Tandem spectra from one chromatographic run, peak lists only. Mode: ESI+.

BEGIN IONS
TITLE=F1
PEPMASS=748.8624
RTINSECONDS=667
175.1384 100
117.0960 97
447.2951 77
563.3795 77
679.4599 72
475.3087 71
737.5026 66
505.3350 65
389.2533 64
438.2923 63
621.4244 62
409.2718 62
99.0860 56
157.1273 55
504.3303 54
463.2919 53
496.3325 51
467.3148 50
417.2674 50
533.3528 50
695.4575 48
405.2486 47
115.0809 46
233.1791 44
525.3536 44
579.3745 41
446.2889 41
637.4179 39
END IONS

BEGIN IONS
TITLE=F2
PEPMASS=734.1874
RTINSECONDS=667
731.1666 100
731.4979 83
117.0963 81
175.1386 71
730.8347 71
482.3169 66
453.2961 58
447.2954 57
419.2639 55
438.2894 54
687.1411 52
563.3779 51
709.4706 50
505.3375 49
186.1285 48
424.2748 47
409.2757 47
511.3399 47
389.2551 46
679.4623 46
496.3313 45
157.1260 44
686.8090 44
687.4742 43
477.3071 41
621.4200 41
651.4279 41
731.8383 39
END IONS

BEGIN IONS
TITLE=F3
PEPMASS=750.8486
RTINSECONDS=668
750.8489 100
447.2940 9
475.3106 9
446.2893 7
417.2673 7
737.5049 7
117.0964 6
621.4205 6
563.3778 6
438.2915 6
467.3156 6
679.4622 6
505.3372 6
389.2544 6
175.1380 6
496.3333 5
504.3287 5
533.3511 5
409.2711 5
533.8535 5
380.2491 5
562.3712 5
695.4552 5
405.2499 4
388.2448 4
504.8324 4
620.4165 4
157.1250 3
END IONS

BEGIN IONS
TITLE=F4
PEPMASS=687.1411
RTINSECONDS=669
687.1414 100
447.2964 9
679.4633 8
505.3381 8
467.3134 8
621.4213 8
438.2912 7
409.2714 7
389.2547 7
563.3799 6
496.3343 6
117.0969 5
380.2509 5
525.3542 5
438.7940 4
467.8149 4
496.8353 3
554.3760 3
175.1385 3
680.4667 3
409.7733 3
685.4556 3
313.2024 3
351.2287 2
622.4249 2
186.1291 2
380.7511 2
371.2442 2
END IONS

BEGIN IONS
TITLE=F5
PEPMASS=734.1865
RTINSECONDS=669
117.0965 100
175.1383 91
679.4655 90
447.2954 88
453.2993 79
424.2761 79
505.3407 79
686.8066 74
438.2937 73
482.3188 72
731.1692 72
621.4221 71
467.3129 70
419.2663 68
389.2564 66
511.3402 65
409.2730 64
687.1396 63
477.3081 63
563.3792 62
709.4780 61
651.4333 59
540.3600 57
730.8322 57
157.1286 55
233.1799 53
731.5054 52
535.3480 51
END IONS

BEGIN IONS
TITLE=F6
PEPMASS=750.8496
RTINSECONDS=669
750.8497 100
475.3109 8
447.2940 8
117.0967 8
504.3317 8
446.2890 7
621.4192 6
737.5064 6
417.2681 6
679.4612 6
505.3391 6
533.3527 5
467.3135 5
438.2929 5
389.2551 5
563.3796 5
496.3330 5
525.3551 5
695.4569 4
380.2510 4
482.3156 4
409.2708 4
405.2497 4
388.2472 4
562.3740 4
157.1267 4
463.2916 4
175.1370 4
END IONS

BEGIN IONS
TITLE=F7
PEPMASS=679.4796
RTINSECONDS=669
447.2967 100
505.3395 88
621.4222 79
117.0965 76
389.2552 74
563.3787 72
175.1380 59
409.2711 55
438.2918 55
467.3121 52
496.3340 48
380.2505 45
233.1794 40
157.1278 38
525.3560 31
115.0805 29
108.0915 29
186.1299 28
99.0867 25
438.7923 24
331.2131 22
467.8138 21
157.1106 20
313.2023 20
409.7729 20
371.2456 20
448.3036 19
87.0505 19
END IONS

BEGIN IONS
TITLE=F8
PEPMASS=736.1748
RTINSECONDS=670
736.1739 100
467.3121 8
482.3182 8
453.2976 8
424.2767 8
447.2953 7
679.4626 7
389.2552 7
117.0969 7
409.2705 7
395.2562 6
709.4741 6
511.3402 6
496.3314 6
438.2908 5
621.4215 5
453.7983 5
505.3374 5
563.3815 5
593.3917 5
477.3060 5
687.1447 5
535.3464 4
175.1382 4
419.2640 4
569.3790 4
361.2219 4
540.3611 4
END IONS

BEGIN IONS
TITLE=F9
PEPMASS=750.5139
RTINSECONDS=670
750.5142 100
117.0965 6
447.2955 5
446.2894 5
475.3109 5
467.3106 5
438.2897 5
504.3310 5
505.3366 4
621.4192 4
679.4615 4
737.5030 4
417.2679 4
175.1377 4
409.2721 4
389.2532 4
99.0862 4
695.4557 3
563.3796 3
388.2471 3
533.3520 3
525.3544 3
496.3342 3
463.2895 3
405.2483 3
579.3726 3
562.3680 3
380.2478 3
END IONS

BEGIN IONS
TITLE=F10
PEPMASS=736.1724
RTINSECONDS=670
736.1735 100
482.3165 8
424.2759 7
467.3115 7
438.2923 7
453.2952 7
395.2543 7
447.2946 6
117.0959 6
540.3580 6
409.2709 6
511.3357 6
505.3371 6
389.2530 6
679.4576 6
496.3314 6
419.2637 5
709.4751 5
621.4205 5
569.3773 5
380.2493 5
477.3059 5
175.1376 4
563.3794 4
651.4322 4
438.7905 4
453.7970 4
186.1290 4
END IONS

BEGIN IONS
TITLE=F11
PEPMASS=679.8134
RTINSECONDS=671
447.2952 100
505.3374 80
563.3785 74
621.4190 69
438.2918 65
117.0962 65
389.2547 64
467.3130 59
175.1385 59
409.2702 53
496.3345 46
380.2498 39
233.1786 34
525.3532 30
186.1292 29
157.1279 28
313.2028 26
99.0861 24
622.4246 23
331.2123 22
115.0809 22
438.7940 22
371.2446 20
351.2283 20
467.8145 20
409.7746 20
87.0504 20
157.1092 19
END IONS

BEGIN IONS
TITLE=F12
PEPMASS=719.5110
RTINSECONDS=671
716.4926 100
716.1575 68
716.8280 68
717.1584 29
117.0969 29
701.8181 27
431.2832 25
175.1376 22
489.3210 21
701.4819 21
621.4203 20
563.3786 19
438.2921 18
409.2720 18
505.3393 17
717.4937 17
679.4624 17
447.2931 17
433.2818 17
467.3116 17
157.1272 15
402.2621 15
233.1791 14
665.4454 13
547.3668 13
496.3333 13
491.3216 13
99.0855 13
END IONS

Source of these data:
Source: Mus musculus
Mass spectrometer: impact
Study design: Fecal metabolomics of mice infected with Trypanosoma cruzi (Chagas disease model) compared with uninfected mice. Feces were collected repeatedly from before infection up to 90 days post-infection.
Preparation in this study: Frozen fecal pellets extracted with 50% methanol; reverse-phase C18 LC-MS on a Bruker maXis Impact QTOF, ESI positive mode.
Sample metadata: material: feces; time: day 21 post-infection; method: LC-MS C18 positive ESI, maXis Impact; treatment: Trypanosoma cruzi infection (CL+Luc); extract: 50% methanol; health: Chagas disease (infected); infection phase: post; latitude and longitude as deposited: 32.84 N, 117.26 W
Repository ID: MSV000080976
